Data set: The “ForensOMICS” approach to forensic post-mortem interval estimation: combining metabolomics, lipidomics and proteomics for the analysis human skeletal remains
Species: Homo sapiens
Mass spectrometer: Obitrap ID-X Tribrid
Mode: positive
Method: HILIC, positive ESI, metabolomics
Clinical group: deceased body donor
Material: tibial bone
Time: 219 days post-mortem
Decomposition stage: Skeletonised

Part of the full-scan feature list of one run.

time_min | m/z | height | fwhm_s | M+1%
4.70 | 165.1017 | 1.5e5 | 13 | -
4.70 | 325.2323 | 4.8e4 | 10 | -
4.71 | 141.1017 | 1.2e5 | 6 | -
4.71 | 377.1427 | 6.1e4 | 5 | -
4.71 | 519.0410 | 5.3e4 | 11 | -
4.71 | 151.0860 | 5.0e4 | 8 | -
4.71 | 343.1603 | 4.7e4 | 6 | -
4.71 | 238.0790 | 4.4e4 | 5 | -
4.71 | 627.0999 | 4.2e4 | 27 | -
4.71 | 365.1428 | 3.9e4 | 6 | -
4.72 | 651.1193 | 6.2e4 | 8 | -
4.72 | 225.1338 | 4.5e4 | 10 | -
4.72 | 665.7947 | 3.8e4 | 11 | -
4.73 | 355.1604 | 1.6e5 | 5 | -
4.73 | 125.0704 | 1.3e5 | 5 | -
4.73 | 640.5339 | 1.2e5 | 20 | -
4.73 | 524.4505 | 1.0e5 | 3 | -
4.73 | 564.0699 | 6.9e4 | 5 | -
4.73 | 464.6326 | 6.4e4 | 6 | -
4.73 | 261.1301 | 6.4e4 | 9 | -
4.73 | 945.6488 | 6.1e4 | 21 | -
4.73 | 866.5966 | 6.0e4 | 5 | -
4.73 | 848.5127 | 5.5e4 | 5 | -
4.73 | 180.1012 | 5.2e4 | 6 | -
4.73 | 727.5244 | 5.1e4 | 4 | -
4.73 | 372.2588 | 4.9e4 | 17 | -
4.73 | 655.0779 | 4.8e4 | 3 | -
4.73 | 172.1690 | 4.8e4 | 5 | -
4.73 | 924.6392 | 4.4e4 | 8 | -
4.73 | 543.3387 | 4.2e4 | 6 | -
4.73 | 538.6776 | 4.2e4 | 5 | -
4.73 | 598.4180 | 4.1e4 | 3 | -
4.73 | 906.6964 | 4.1e4 | 59 | -
4.73 | 580.9292 | 3.9e4 | 6 | -
4.73 | 936.5657 | 3.7e4 | 9 | -
4.73 | 134.1170 | 3.6e4 | 10 | -
4.75 | 173.1279 | 1.0e5 | 8 | -
4.75 | 254.1127 | 8.6e4 | 7 | -
4.75 | 612.7588 | 4.6e4 | 17 | -
4.76 | 170.0918 | 9.1e4 | 6 | -
4.76 | 293.1212 | 9.1e4 | 6 | -
4.76 | 155.1173 | 7.5e4 | 8 | -
4.77 | 492.2441 | 6.6e4 | 5 | -
4.77 | 837.0878 | 5.1e4 | 11 | -
4.77 | 130.0970 | 4.3e4 | 5 | -
4.77 | 489.8144 | 4.2e4 | 10 | -
4.77 | 183.0758 | 3.8e4 | 8 | -
4.78 | 710.4935 | 3.6e4 | 18 | -
4.79 | 190.1431 | 5.2e4 | 6 | -
4.80 | 173.4599 | 1.1e5 | 5 | -
4.80 | 240.1698 | 9.9e4 | 6 | -
4.80 | 328.2319 | 3.8e4 | 29 | -
4.83 | 166.0718 | 1.7e5 | 6 | -
4.83 | 160.0864 | 1.4e5 | 7 | -
4.83 | 150.0657 | 4.9e4 | 5 | -
4.83 | 142.0970 | 4.8e4 | 10 | -
4.85 | 540.4456 | 7.4e4 | 8 | -
4.85 | 626.0609 | 6.5e4 | 2 | -
4.85 | 130.1222 | 6.3e4 | 7 | -
4.85 | 351.1632 | 6.2e4 | 7 | -
4.85 | 121.0392 | 5.5e4 | 7 | -
4.86 | 329.1809 | 2.0e5 | 6 | 16
4.86 | 173.4627 | 7.4e4 | 9 | -
4.86 | 167.0810 | 4.5e4 | 6 | -
4.86 | 264.0680 | 4.2e4 | 5 | -
4.88 | 155.1286 | 8.3e4 | 6 | -
4.89 | 836.0847 | 2.9e5 | 3 | -
4.89 | 948.7165 | 2.7e5 | 6 | 51
4.89 | 535.9003 | 2.6e5 | 5 | 15
4.89 | 731.4567 | 2.3e5 | 2 | -
4.89 | 552.3501 | 2.2e5 | 4 | -
4.89 | 772.6121 | 2.1e5 | 5 | -
4.89 | 483.3754 | 2.1e5 | 25 | -
4.89 | 799.5547 | 2.0e5 | 9 | -
4.89 | 304.2989 | 1.9e5 | 79 | 27
4.89 | 592.7524 | 1.7e5 | 3 | 65
4.89 | 621.8926 | 1.6e5 | 4 | -
4.89 | 578.4123 | 1.6e5 | 3 | -
4.89 | 705.0100 | 1.5e5 | 4 | -
4.89 | 526.4298 | 1.5e5 | 20 | 23
4.89 | 153.1017 | 1.5e5 | 9 | -
4.89 | 880.1101 | 1.4e5 | 2 | -
4.89 | 684.5601 | 1.4e5 | 75 | -
4.89 | 539.0478 | 1.3e5 | 4 | -
4.89 | 638.9711 | 1.3e5 | 4 | -
4.89 | 300.2007 | 1.3e5 | 92 | -
4.89 | 438.3780 | 1.3e5 | 38 | -
4.89 | 660.9841 | 1.2e5 | 5 | -
4.89 | 844.0821 | 1.2e5 | 6 | -
4.89 | 599.8799 | 1.1e5 | 6 | -
4.89 | 964.7110 | 1.1e5 | 16 | 62
4.89 | 722.5076 | 1.1e5 | 2 | -
4.89 | 508.4558 | 1.1e5 | 11 | 32
4.89 | 506.3915 | 1.0e5 | 4 | -
4.89 | 568.4766 | 1.0e5 | 8 | -
4.89 | 612.5028 | 9.3e4 | 9 | 26
4.89 | 512.4141 | 8.7e4 | 10 | -
4.89 | 644.4073 | 8.3e4 | 8 | -
4.89 | 789.6105 | 6.9e4 | 6 | -
4.89 | 311.1702 | 6.8e4 | 6 | -
